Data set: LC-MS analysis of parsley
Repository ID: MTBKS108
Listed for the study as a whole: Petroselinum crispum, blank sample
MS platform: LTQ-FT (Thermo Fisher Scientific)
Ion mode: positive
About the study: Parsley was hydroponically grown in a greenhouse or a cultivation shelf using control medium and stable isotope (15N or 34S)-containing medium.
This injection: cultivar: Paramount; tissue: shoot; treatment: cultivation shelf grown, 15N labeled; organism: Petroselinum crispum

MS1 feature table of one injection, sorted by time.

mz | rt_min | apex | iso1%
663.4373 | 100.38 | 2.0e5 | 47
652.1598 | 100.38 | 3.8e4 | -
438.3779 | 100.38 | 3.6e4 | -
519.5859 | 100.38 | 2.9e4 | -
762.5321 | 100.38 | 2.7e4 | -
598.3965 | 100.38 | 2.6e4 | -
952.8355 | 100.38 | 2.0e4 | -
731.4347 | 100.44 | 1.1e5 | 52
691.4408 | 100.44 | 1.1e5 | 55
855.5465 | 100.44 | 7.5e4 | 30
673.4343 | 100.44 | 6.9e4 | -
519.2127 | 100.44 | 5.7e4 | -
367.2634 | 100.44 | 5.4e4 | -
655.3886 | 100.44 | 5.3e4 | -
834.6205 | 100.44 | 5.3e4 | -
856.5663 | 100.44 | 4.1e4 | -
975.7348 | 100.44 | 3.8e4 | -
679.5496 | 100.44 | 3.7e4 | -
721.3980 | 100.44 | 2.2e4 | -
679.4382 | 100.50 | 7.0e4 | -
529.3908 | 100.50 | 6.1e4 | -
750.2018 | 100.50 | 5.6e4 | -
363.3110 | 100.50 | 5.0e4 | -
700.4669 | 100.50 | 4.8e4 | -
481.1349 | 100.50 | 3.6e4 | -
818.5410 | 100.56 | 1.9e5 | 48
651.1556 | 100.56 | 1.3e5 | -
839.4700 | 100.56 | 1.0e5 | -
811.5183 | 100.56 | 7.5e4 | 44
790.5908 | 100.56 | 5.2e4 | -
345.2818 | 100.56 | 2.8e4 | -
743.4959 | 100.61 | 4.0e4 | -
718.5501 | 100.61 | 3.7e4 | -
658.5149 | 100.61 | 3.3e4 | -
565.1551 | 100.69 | 4.0e4 | -
746.5619 | 100.69 | 2.3e4 | -
738.4797 | 100.76 | 1.3e5 | -
735.5341 | 100.76 | 9.7e4 | -
635.4179 | 100.76 | 8.8e4 | -
951.8354 | 100.76 | 4.2e4 | -
736.5260 | 100.76 | 3.9e4 | -
767.4877 | 100.76 | 3.8e4 | -
723.4632 | 100.76 | 3.7e4 | -
711.4940 | 100.76 | 3.5e4 | -
728.5265 | 100.84 | 8.0e4 | 48
1382.1882 | 100.84 | 3.2e4 | -
643.2729 | 100.92 | 9.8e4 | -
591.3879 | 100.92 | 9.8e4 | -
570.4567 | 100.92 | 5.9e4 | -
817.4553 | 100.92 | 4.3e4 | -
834.6279 | 100.92 | 2.8e4 | -
659.2639 | 101.00 | 8.8e4 | -
482.1028 | 101.00 | 2.9e4 | -
438.3785 | 101.00 | 2.8e4 | -
547.3605 | 101.08 | 1.3e5 | -
526.4315 | 101.08 | 8.8e4 | -
968.5971 | 101.08 | 6.9e4 | -
967.4159 | 101.08 | 6.4e4 | -
672.5220 | 101.08 | 4.1e4 | -
518.4609 | 101.08 | 3.8e4 | -
711.3765 | 101.08 | 3.1e4 | -
562.5085 | 101.08 | 2.2e4 | -
693.4528 | 101.13 | 6.4e4 | -
408.2876 | 101.13 | 6.1e4 | -
561.1969 | 101.13 | 5.5e4 | -
747.0854 | 101.13 | 3.8e4 | -
940.5732 | 101.13 | 3.5e4 | -
847.0711 | 101.13 | 3.5e4 | -
592.3887 | 101.13 | 2.7e4 | -
592.5483 | 101.20 | 1.9e5 | 51
280.2632 | 101.20 | 1.4e5 | -
815.4324 | 101.27 | 1.8e5 | -
673.2198 | 101.27 | 5.1e4 | -
627.2343 | 101.32 | 1.3e5 | -
1023.7725 | 101.32 | 7.7e4 | -
785.4823 | 101.32 | 7.4e4 | -
675.7485 | 101.32 | 4.2e4 | -
732.4199 | 101.32 | 2.9e4 | -
833.6305 | 101.32 | 2.5e4 | -
705.5619 | 101.38 | 1.8e5 | 57
1023.7856 | 101.38 | 7.4e4 | 94
570.4620 | 101.38 | 3.7e4 | -
765.5049 | 101.38 | 3.0e4 | -
643.5861 | 101.44 | 1.6e5 | 47
914.7091 | 101.44 | 1.3e5 | -
639.5553 | 101.44 | 1.1e5 | -
1286.1681 | 101.44 | 8.9e4 | -
640.5619 | 101.44 | 8.3e4 | -
1040.8052 | 101.44 | 8.3e4 | -
953.8556 | 101.44 | 7.8e4 | 53
203.1793 | 101.44 | 6.5e4 | -
599.5028 | 101.44 | 6.1e4 | 47
952.8395 | 101.44 | 5.9e4 | -
641.5645 | 101.44 | 5.7e4 | -
668.6009 | 101.44 | 5.5e4 | -
634.4139 | 101.44 | 4.9e4 | -
562.0741 | 101.44 | 4.8e4 | -
1120.6161 | 101.44 | 4.6e4 | -
959.6686 | 101.44 | 4.1e4 | -
613.6909 | 101.44 | 3.5e4 | -
358.3656 | 101.44 | 2.8e4 | -
951.8492 | 101.52 | 7.5e4 | -
560.3224 | 101.52 | 4.8e4 | -
583.4116 | 101.59 | 2.0e5 | 50
319.2992 | 101.59 | 1.7e5 | -
198.1852 | 101.59 | 3.4e4 | -
548.3610 | 101.66 | 6.0e4 | -
581.4007 | 101.66 | 3.6e4 | -
393.2787 | 101.73 | 1.3e5 | -
824.5545 | 101.73 | 8.7e4 | 46
964.8279 | 101.73 | 6.3e4 | -
734.5205 | 101.73 | 3.1e4 | -
554.4597 | 101.73 | 2.1e4 | -
911.4884 | 101.80 | 1.2e5 | -
1088.6332 | 101.80 | 8.3e4 | -
855.5277 | 101.80 | 7.2e4 | -
503.3347 | 101.85 | 1.3e5 | 30
482.4048 | 101.85 | 5.7e4 | -
487.3626 | 101.85 | 4.6e4 | -
510.4351 | 101.85 | 4.5e4 | -
496.4243 | 101.85 | 2.8e4 | -
613.5733 | 101.85 | 2.8e4 | -
727.4791 | 101.89 | 1.6e5 | -
700.4493 | 101.89 | 5.7e4 | -
709.4624 | 101.89 | 4.4e4 | -
795.5124 | 101.89 | 3.2e4 | -
459.3085 | 101.93 | 5.7e4 | -
443.3319 | 101.93 | 4.0e4 | -
466.4093 | 101.93 | 3.6e4 | -
438.3796 | 101.93 | 3.0e4 | -
613.2585 | 101.97 | 5.3e4 | -
734.5344 | 101.97 | 2.7e4 | -
966.5776 | 101.97 | 2.4e4 | -
699.5133 | 102.02 | 3.7e4 | -
581.4232 | 102.05 | 5.4e4 | -
729.5323 | 102.05 | 2.3e4 | -
358.3688 | 102.05 | 2.2e4 | -
820.5577 | 102.08 | 1.5e5 | 44
783.4583 | 102.08 | 8.0e4 | 45
563.8316 | 102.08 | 3.5e4 | -
855.5458 | 102.08 | 2.6e4 | -
841.4812 | 102.14 | 4.6e4 | -
635.4188 | 102.14 | 4.5e4 | -
620.4373 | 102.21 | 1.3e5 | -
925.2783 | 102.21 | 4.9e4 | -
913.6881 | 102.21 | 4.8e4 | -
634.4200 | 102.21 | 2.8e4 | -
962.2512 | 102.27 | 5.7e4 | -
718.5234 | 102.27 | 4.3e4 | -
521.4213 | 102.27 | 2.7e4 | -
849.5164 | 102.33 | 1.9e5 | 56
751.5355 | 102.33 | 1.2e5 | 55
871.4897 | 102.33 | 6.2e4 | -
1286.1585 | 102.33 | 5.2e4 | -
951.8377 | 102.33 | 5.0e4 | -
736.5386 | 102.33 | 4.8e4 | -
822.5376 | 102.39 | 8.5e4 | -
716.4388 | 102.39 | 6.5e4 | -
1041.8061 | 102.39 | 5.1e4 | -
953.8603 | 102.39 | 4.4e4 | -
547.3605 | 102.39 | 4.0e4 | -
664.4561 | 102.39 | 3.6e4 | -
737.3620 | 102.39 | 3.4e4 | -
972.6232 | 102.39 | 3.4e4 | -
685.4719 | 102.39 | 2.8e4 | -
418.2860 | 102.46 | 1.5e5 | -
728.4940 | 102.46 | 1.4e5 | -
435.2894 | 102.46 | 4.2e4 | -
1105.7563 | 102.46 | 3.3e4 | -
271.1882 | 102.46 | 2.9e4 | -
970.6110 | 102.53 | 7.9e4 | -
843.0999 | 102.53 | 6.5e4 | -
749.4264 | 102.53 | 5.2e4 | -
598.2707 | 102.53 | 3.3e4 | -
714.4183 | 102.53 | 2.6e4 | -
799.4417 | 102.59 | 1.5e5 | -
730.5686 | 102.59 | 5.5e4 | -
562.0729 | 102.59 | 4.4e4 | -
781.5135 | 102.59 | 4.3e4 | -
613.6937 | 102.59 | 3.4e4 | -
747.0870 | 102.59 | 3.3e4 | -
632.4003 | 102.59 | 2.2e4 | -
725.6159 | 102.65 | 1.7e5 | -
397.3789 | 102.65 | 1.6e5 | -
459.3827 | 102.65 | 1.5e5 | -
1286.1859 | 102.65 | 6.0e4 | -
371.1007 | 102.65 | 5.3e4 | -
383.3630 | 102.72 | 1.2e5 | -
924.2697 | 102.72 | 9.3e4 | 83
307.2995 | 102.72 | 8.8e4 | -
644.5863 | 102.72 | 4.3e4 | -
736.5430 | 102.72 | 4.0e4 | -
1288.2038 | 102.72 | 3.5e4 | -
615.7887 | 102.72 | 2.9e4 | -
938.8693 | 102.72 | 2.7e4 | -
513.2978 | 102.79 | 1.8e5 | -
529.2719 | 102.79 | 1.8e5 | -
964.8234 | 102.79 | 6.6e4 | -
708.5144 | 102.85 | 3.9e4 | -
693.4617 | 102.85 | 2.1e4 | -
